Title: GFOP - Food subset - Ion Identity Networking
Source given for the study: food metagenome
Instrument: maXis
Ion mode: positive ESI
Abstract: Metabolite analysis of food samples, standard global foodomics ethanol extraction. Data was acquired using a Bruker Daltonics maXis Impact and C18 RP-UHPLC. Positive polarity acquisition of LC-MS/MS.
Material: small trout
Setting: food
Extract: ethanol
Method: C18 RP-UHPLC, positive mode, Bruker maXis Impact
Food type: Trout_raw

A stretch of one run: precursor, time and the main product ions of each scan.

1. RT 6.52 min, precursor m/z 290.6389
86.0980:10 91.0557:6 104.1069:52 112.9900:24 117.0686:5 124.9999:29 131.0007:24 131.0880:7 136.9306:22 139.0307:8 149.0101:16 151.1112:6 154.9398:20 162.9446:21 163.0167:5 172.9533:11 180.9582:24 184.0729:100 185.0767:6 190.9626:15 192.9572:7 198.9681:38 210.9661:9 216.9784:46 228.9779:20 246.9855:5 254.9926:5 258.0438:5

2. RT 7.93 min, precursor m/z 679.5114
184.0728:14 351.2503:100 352.2548:16 622.0226:5

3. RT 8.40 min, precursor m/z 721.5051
184.0741:33 282.2809:6 337.2743:6 359.2556:3 721.5075:100

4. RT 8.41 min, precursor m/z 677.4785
184.0728:18 351.2166:2 373.2104:3 677.4824:100

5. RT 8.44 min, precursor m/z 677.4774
184.0741:64 185.0816:5 353.2722:18 677.4807:100

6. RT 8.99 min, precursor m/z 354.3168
61.0110:2 86.0982:3 96.0794:2 98.9840:2 124.9756:2 124.9991:20 125.9995:2 184.0726:100 185.0768:6 186.0786:2 236.2405:5 256.2589:3 264.2686:73 265.2715:12 266.2776:2

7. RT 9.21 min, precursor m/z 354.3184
124.9995:16 184.0742:100 264.2676:56 265.2727:9

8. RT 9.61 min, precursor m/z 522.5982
184.0728:14 270.3135:2 522.5981:100

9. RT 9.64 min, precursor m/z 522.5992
184.0725:14 185.0749:2 270.3173:2 381.3247:2 522.5980:100

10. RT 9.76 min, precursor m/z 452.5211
451.3779:41 452.3771:20 452.4625:7 452.5204:100

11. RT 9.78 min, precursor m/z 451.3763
451.3748:100

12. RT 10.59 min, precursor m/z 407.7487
86.0979:26 124.9992:29 140.9835:21 143.0029:20 165.0019:22 174.9721:20 174.9904:26 184.0745:100 189.0098:21

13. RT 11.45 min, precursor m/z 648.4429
264.2701:18 380.2501:6 645.5475:10 646.5408:8 648.4408:100

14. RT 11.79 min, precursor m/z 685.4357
685.4357:100

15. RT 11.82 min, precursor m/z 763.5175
59.0628:3 100.1125:1 101.0712:100 102.0770:5 124.9967:1 184.0730:78 185.0772:11 186.0779:3 624.5108:1 627.5301:2 663.4489:2 760.5823:3 761.5840:1

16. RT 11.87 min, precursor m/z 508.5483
507.3237:4 508.5460:100

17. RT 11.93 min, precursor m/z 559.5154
559.5182:100

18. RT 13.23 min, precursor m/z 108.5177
57.9392:83 72.9393:31 88.0050:60 97.0090:100 99.9478:46 101.9482:80 106.0152:56
